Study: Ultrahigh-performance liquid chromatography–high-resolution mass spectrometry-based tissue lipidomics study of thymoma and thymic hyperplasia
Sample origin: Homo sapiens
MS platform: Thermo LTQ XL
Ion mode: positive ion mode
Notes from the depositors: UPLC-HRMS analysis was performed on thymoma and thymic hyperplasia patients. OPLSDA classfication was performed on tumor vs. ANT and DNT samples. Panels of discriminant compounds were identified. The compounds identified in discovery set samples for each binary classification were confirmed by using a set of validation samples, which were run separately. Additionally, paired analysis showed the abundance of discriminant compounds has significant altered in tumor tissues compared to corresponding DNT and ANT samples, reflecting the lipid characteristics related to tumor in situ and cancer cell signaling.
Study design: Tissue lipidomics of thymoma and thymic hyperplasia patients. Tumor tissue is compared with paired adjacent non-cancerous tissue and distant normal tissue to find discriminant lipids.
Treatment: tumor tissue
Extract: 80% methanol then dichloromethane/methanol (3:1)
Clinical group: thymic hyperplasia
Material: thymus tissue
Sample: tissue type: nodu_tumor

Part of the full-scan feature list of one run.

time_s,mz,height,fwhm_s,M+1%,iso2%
695,746.615,5.0e3,11,-,-
696,384.325,6.9e3,9,-,-
696,766.573,5.4e3,17,-,-
697,151.096,4.8e3,62,-,-
699,788.596,5.8e3,9,-,-
699,429.431,4.8e3,11,-,-
700,193.974,7.9e3,57,-,-
700,716.558,7.0e3,14,61,-
703,152.070,1.7e4,40,-,-
703,429.425,5.6e3,12,-,-
703,776.615,5.1e3,16,-,-
705,787.670,4.9e3,19,-,-
706,749.576,5.0e3,12,-,-
706,200.024,4.9e3,8,-,-
706,769.555,4.6e3,42,-,-
706,747.592,4.6e3,5,-,-
707,385.342,6.4e3,12,-,-
707,796.595,4.5e3,6,-,-
708,338.333,6.9e3,10,-,-
709,385.338,4.5e3,11,-,-
711,225.149,1.3e4,221,-,-
712,429.416,7.4e3,26,-,-
713,200.020,7.5e3,22,-,-
714,242.175,1.2e4,280,-,-
715,778.583,4.7e3,17,-,-
715,279.094,4.4e3,11,-,-
715,645.428,4.4e3,14,-,-
716,844.616,4.5e3,17,-,-
718,772.583,8.3e3,52,52,-
721,125.986,3.8e4,281,-,-
721,174.055,5.5e3,13,-,-
721,429.394,4.7e3,7,-,-
721,124.039,4.6e3,11,-,-
722,429.423,7.2e3,11,-,-
722,194.117,6.0e3,14,-,-
722,844.604,5.4e3,23,68,-
723,429.418,9.3e3,11,-,-
723,146.165,5.9e3,7,-,-
725,824.651,7.6e3,21,57,-
725,146.081,5.3e3,45,-,-
726,187.126,1.7e4,136,-,-
727,761.652,6.8e3,20,69,-
729,109.076,1.5e4,76,-,-
729,747.607,9.9e3,17,-,-
729,205.086,9.2e3,51,-,-
730,103.122,4.0e4,178,-,-
730,160.181,2.3e4,262,-,-
730,198.147,1.1e4,24,-,-
730,338.332,9.8e3,14,30,-
731,384.371,7.1e3,38,-,-
731,384.321,5.1e3,15,-,-
731,256.176,4.4e3,30,-,-
733,385.360,4.8e3,21,-,-
734,746.604,2.0e4,20,-,-
734,384.335,1.7e4,18,30,-
734,818.589,9.8e3,25,56,-
734,171.992,6.7e3,27,-,-
734,117.102,5.3e3,52,-,-
734,429.373,4.7e3,29,-,-
736,759.222,3.3e4,15,56,27
736,137.107,5.3e3,9,-,-
736,153.102,4.7e3,9,-,-
736,429.439,4.6e3,8,-,-
739,200.019,7.6e3,10,-,-
739,124.075,4.7e3,6,-,-
740,813.683,7.1e3,16,-,-
740,704.580,4.9e3,18,47,-
742,218.139,8.4e3,67,-,-
742,831.692,7.0e3,19,45,-
742,429.430,6.4e3,17,-,-
743,776.614,4.5e3,33,49,-
744,773.624,3.2e4,19,23,-
745,174.128,5.6e3,9,-,-
745,223.149,4.7e3,30,-,-
746,200.021,7.1e3,6,-,-
746,113.070,5.8e3,12,-,-
746,193.974,4.7e3,8,-,-
747,384.336,1.4e4,22,32,-
749,384.364,6.9e3,18,-,-
753,429.393,6.6e3,29,-,-
753,791.572,5.2e3,8,79,-
754,324.217,5.6e3,54,-,-
754,146.165,4.8e3,9,-,-
754,457.398,4.8e3,32,-,-
755,198.146,9.9e3,36,-,-
756,384.335,1.5e4,24,-,-
756,111.091,1.1e4,35,-,-
756,802.629,5.6e3,26,53,-
757,780.645,4.7e3,8,-,-
758,209.153,5.3e3,7,-,-
760,338.332,7.2e3,11,-,-
762,436.341,1.5e4,161,-,-
762,429.395,4.7e3,11,-,-
764,408.336,4.8e3,8,-,-
765,429.438,5.7e3,9,-,-
766,850.666,9.7e3,16,56,-
766,231.116,5.8e3,58,-,-
767,133.105,4.5e3,19,-,-
768,455.419,6.8e3,5,-,-
771,662.571,2.1e4,14,-,-
772,782.602,6.2e3,23,63,-
773,338.332,8.0e3,5,-,-
774,130.159,3.1e4,176,-,-
774,663.574,8.1e3,17,-,-
774,798.635,6.7e3,22,-,-
775,198.147,1.0e4,22,-,-
775,667.525,4.9e3,18,-,-
777,774.636,3.7e4,21,39,15
777,617.510,3.7e4,14,31,-
777,633.484,2.3e4,11,29,-
777,640.586,1.0e4,14,37,-
778,824.651,1.0e4,28,57,-
778,1000.849,5.0e3,17,83,-
779,455.422,4.6e3,18,-,-
782,384.336,1.2e4,24,-,-
782,384.363,7.3e3,18,-,-
784,100.075,8.8e3,8,-,-
784,200.022,6.5e3,13,-,-
785,125.107,2.7e4,167,-,-
785,116.081,1.4e4,120,-,-
785,659.500,1.2e4,14,44,-
785,704.557,8.8e3,15,50,-
786,338.335,8.1e3,13,-,-
787,384.335,1.4e4,26,-,-
787,877.686,9.3e3,19,35,-
787,125.071,8.4e3,115,-,-
787,429.392,5.6e3,20,-,-
787,806.603,5.2e3,16,-,-
788,643.526,1.7e4,15,48,-
788,273.254,5.6e3,46,-,-
790,876.682,1.5e4,23,-,-
790,113.107,1.1e4,143,-,-
791,666.602,7.4e3,15,53,-
791,111.055,4.9e3,35,-,-
792,126.055,1.1e4,64,-,-
794,780.589,4.4e4,18,47,-
794,457.435,1.6e4,228,-,-
794,237.112,5.4e3,21,-,-
794,172.097,5.0e3,36,-,-
795,385.340,6.1e3,42,-,-
796,200.016,7.1e3,20,-,-
796,105.069,4.8e3,10,-,-
797,384.368,7.5e3,23,-,-
799,198.152,1.0e4,24,-,-
799,827.670,5.2e3,29,-,-
799,146.117,5.1e3,10,-,-
799,800.651,5.0e3,13,-,-
800,170.066,5.3e4,477,-,-
800,172.064,5.0e3,52,-,-
801,384.337,1.5e4,9,-,-
801,429.416,7.6e3,20,-,-
802,826.667,8.1e3,23,-,-
803,198.149,9.1e3,3,-,-
803,384.372,6.2e3,30,-,-
803,471.450,4.7e3,19,-,-
803,115.086,4.5e3,31,-,-
804,578.586,3.0e4,14,33,8
804,200.018,7.9e3,7,-,-
804,429.490,4.6e3,12,-,-
805,1108.770,5.9e3,17,69,31
805,187.047,5.7e3,11,-,-
807,832.621,4.9e3,14,37,-
810,151.035,1.3e4,15,-,-
812,284.331,5.2e3,18,-,-
814,801.654,6.3e3,28,-,-
815,146.081,5.8e3,9,-,-
817,104.106,2.8e4,161,-,-
818,800.651,9.9e3,19,-,-
818,429.392,6.5e3,43,-,-
819,639.574,1.2e4,40,-,-
819,198.149,1.0e4,10,-,-
819,748.630,8.3e3,10,-,-
819,780.644,5.2e3,6,-,-
820,136.061,4.5e3,12,-,-
822,176.107,5.2e3,12,-,-
823,429.394,6.5e3,6,-,-
823,338.335,6.0e3,6,-,-
824,429.472,4.6e3,7,-,-
825,852.682,1.8e4,36,63,17
825,800.068,4.6e3,11,-,-
826,102.129,7.1e3,5,-,-
826,814.646,5.2e3,8,-,-
827,813.628,7.4e3,19,-,-
827,426.821,4.5e3,14,-,-
828,339.336,4.8e3,14,-,-
829,200.023,6.3e3,8,-,-
829,161.071,5.4e3,48,-,-
830,426.319,9.8e3,14,-,-
830,200.020,8.3e3,10,-,-
830,897.635,5.9e3,32,-,-
830,203.424,4.4e3,32,-,-
831,972.733,3.5e4,10,45,15
831,835.664,2.1e4,33,-,-
831,883.646,7.5e3,14,49,-
832,732.590,7.4e3,11,-,-
832,813.753,6.4e3,10,-,-
832,813.739,6.4e3,13,-,-
833,756.589,2.6e4,17,48,14
833,813.729,1.1e4,15,83,-
833,813.616,5.7e3,12,-,-
834,813.661,1.7e4,13,-,-
834,384.330,1.4e4,15,-,-
834,385.359,7.5e3,23,-,-
834,406.339,6.7e3,12,-,-
834,429.393,6.6e3,9,-,-
834,385.340,6.5e3,32,-,-
834,384.309,5.1e3,11,-,-
835,384.360,3.0e4,9,25,-
835,384.338,2.8e4,16,31,-
835,787.707,2.6e4,8,48,-
835,384.324,9.0e3,25,-,-
835,338.327,8.5e3,8,-,-
835,429.420,8.0e3,31,-,-
835,429.416,7.7e3,32,-,-
835,814.648,6.0e3,30,-,-
835,256.176,4.9e3,23,-,-
836,787.644,2.5e4,11,-,-
836,384.334,2.3e4,9,39,-
836,572.441,2.1e4,31,33,-
836,787.719,1.2e4,10,-,-
836,384.364,1.1e4,14,-,-
836,616.562,9.7e3,10,41,-
836,429.372,5.7e3,22,-,-
836,338.322,4.7e3,8,-,-
836,790.631,5.0e4,13,45,14
836,356.352,1.2e4,84,28,-
836,1051.932,9.8e3,12,81,-
836,1029.951,5.8e3,10,78,-
836,812.670,5.3e3,4,-,-
836,999.900,4.5e3,11,-,-
837,809.649,3.6e4,11,46,-
837,788.701,1.2e4,16,-,-
837,647.457,9.2e3,8,41,-
837,196.920,6.8e3,14,-,-
837,339.333,6.1e3,8,-,-
837,190.106,4.5e3,18,-,-
838,767.687,5.3e4,50,-,-
838,668.594,2.0e4,12,47,-
838,946.717,1.4e4,11,68,-
838,413.311,1.1e4,10,29,-
838,384.322,8.7e3,9,-,-
838,825.622,7.2e3,11,55,-
838,161.107,5.3e3,15,-,-
838,331.340,4.6e3,107,-,-
839,816.646,3.7e4,17,45,13
839,691.669,8.3e3,11,51,-
839,871.619,8.1e3,15,-,-
839,445.399,8.0e3,41,-,-
839,404.312,7.8e3,13,-,-
839,787.557,4.7e3,10,-,-
840,119.089,5.8e3,32,-,-
840,212.149,4.8e3,26,-,-
841,628.549,8.1e3,10,-,-
841,791.678,7.6e3,21,-,-
841,612.561,6.1e3,10,-,-
841,763.603,5.1e3,10,-,-
841,787.770,4.9e3,10,-,-
841,757.603,4.7e3,9,-,-
842,768.690,2.8e4,33,-,-
842,839.698,1.9e4,13,57,-
842,200.014,1.1e4,18,-,-
842,787.730,9.9e3,15,40,-
842,857.630,8.3e3,13,62,-
842,384.388,5.6e3,25,-,-
842,355.368,5.1e3,7,-,-
842,434.360,4.6e3,28,-,-
842,241.591,4.6e3,12,-,-
843,1025.917,1.5e4,9,63,23
843,1003.935,9.6e3,10,-,-
843,665.654,9.4e3,9,45,-
843,368.425,9.2e3,20,-,-
843,732.579,8.2e3,17,-,-
843,429.493,7.9e3,8,-,-
843,273.494,7.5e3,42,-,-
843,424.301,7.0e3,24,-,-
843,658.551,6.2e3,10,-,-
843,618.464,5.5e3,20,-,-
843,384.301,4.9e3,7,-,-
843,787.529,4.8e3,9,-,-
843,773.624,4.4e3,14,-,-
844,654.566,2.4e4,9,39,-
844,384.366,1.4e4,17,-,-
844,602.585,8.1e3,11,62,-
844,788.548,7.7e3,19,-,-
844,787.621,7.2e3,13,-,-
844,339.336,7.1e3,17,-,-
845,642.578,2.7e4,9,46,-
845,813.650,1.3e4,19,-,-
845,384.372,1.1e4,31,-,-
845,100.112,9.1e3,8,-,-
845,813.615,6.2e3,21,-,-
845,813.759,6.1e3,13,-,-
846,769.693,9.1e3,26,-,-
846,814.637,6.7e3,9,-,-
846,813.637,6.6e3,23,-,-
846,664.586,6.0e3,24,-,-
846,966.354,5.8e3,8,-,-
846,813.748,5.2e3,9,-,-
846,1004.939,4.9e3,10,-,-
847,338.334,1.2e4,15,-,-
847,814.619,6.0e3,33,-,-
848,384.339,5.1e4,7,18,-
848,813.727,1.2e4,8,-,-
849,423.306,2.8e4,47,-,-
849,200.016,1.1e4,16,-,-
849,836.668,1.0e4,16,-,-
849,385.359,7.5e3,8,-,-
849,429.415,7.1e3,8,-,-
849,800.057,7.0e3,43,-,-
849,814.659,6.9e3,18,-,-
849,876.728,5.8e3,12,-,-
849,426.320,5.6e3,31,-,-
850,782.604,9.0e3,16,-,-
850,384.396,4.5e3,9,-,-
851,896.711,2.5e4,8,69,25
851,128.070,8.2e3,7,-,-
851,458.438,5.8e3,56,-,-
851,132.065,5.4e3,34,-,-
851,116.107,5.0e3,15,-,-
852,813.718,1.4e4,21,-,-
852,429.416,7.9e3,90,-,-
852,901.666,6.1e3,7,79,-
852,429.392,5.7e3,28,-,-
852,406.319,5.5e3,12,-,-
852,936.748,4.6e3,17,-,-
853,721.681,7.7e3,41,-,-
853,924.740,7.2e3,4,43,-
853,760.583,5.8e3,11,-,-
854,384.335,2.2e4,17,-,-
854,788.633,7.7e3,6,-,-
854,891.886,7.1e3,4,-,-
854,698.254,5.4e3,23,-,-
854,338.322,5.0e3,15,-,-
855,810.680,1.6e4,10,43,-
855,384.323,8.5e3,20,-,-
856,708.612,1.6e4,8,56,-
856,685.536,1.3e4,8,54,-
856,787.641,1.1e4,18,-,-
856,783.608,7.9e3,26,-,-
856,813.733,7.6e3,8,-,-
856,810.653,7.5e3,13,-,-
856,800.614,7.3e3,20,-,-
856,782.615,7.0e3,9,-,-
856,406.340,5.9e3,68,-,-
856,158.118,5.8e3,29,-,-
856,774.600,2.3e4,11,47,13
856,676.679,1.4e4,25,-,-
856,842.661,1.2e4,11,52,-
856,701.511,9.6e3,11,43,-
856,139.058,5.4e3,31,-,-
856,787.618,4.9e3,8,-,-
856,172.153,4.8e3,44,-,-
856,843.676,4.4e3,7,-,-
857,194.118,5.1e3,10,-,-
857,783.653,4.7e3,16,-,-
857,146.118,4.5e3,14,-,-
858,784.665,3.2e4,8,45,-
858,384.356,3.0e4,39,-,-
858,429.511,6.4e3,11,-,-
858,406.340,6.4e3,27,-,-
858,355.368,6.2e3,17,-,-
858,744.591,5.9e3,27,-,-
858,384.391,4.8e3,10,-,-
858,1122.786,4.4e3,6,-,-
859,706.597,4.7e4,8,49,-
859,818.588,7.4e3,45,-,-
859,711.552,7.0e3,8,-,-
859,734.628,6.6e3,14,64,-
859,788.553,5.8e3,13,-,-
859,630.417,4.6e3,7,-,-
859,792.567,4.5e3,11,-,-
860,675.675,2.5e4,30,-,-
860,732.611,9.5e3,10,41,-
860,488.393,7.1e3,35,-,-
860,750.561,6.1e3,29,-,-
860,136.061,5.6e3,45,-,-
860,229.200,4.7e3,26,-,-
860,386.360,4.6e3,10,-,-
861,816.702,2.0e4,10,29,-
861,806.648,5.7e3,25,-,-
862,384.325,1.0e4,16,-,-
862,384.371,1.0e4,14,-,-
862,791.561,9.4e3,31,-,-
862,929.763,7.0e3,16,-,-
862,787.588,4.4e3,6,-,-
863,244.191,1.1e4,38,-,-
863,876.681,1.0e4,10,62,-
863,811.667,5.8e3,10,-,-
863,834.679,4.7e3,26,-,-
863,750.622,4.7e3,6,-,-
863,523.600,4.5e3,16,-,-
864,311.013,1.9e4,127,-,-
864,413.265,1.1e4,46,-,-
864,385.342,6.3e3,7,-,-
864,934.733,6.2e3,41,-,-
864,201.008,5.4e3,35,-,-
864,151.097,5.0e3,10,-,-
864,785.651,5.0e3,7,-,-
864,821.668,4.7e3,18,-,-
864,684.201,4.6e3,10,-,-
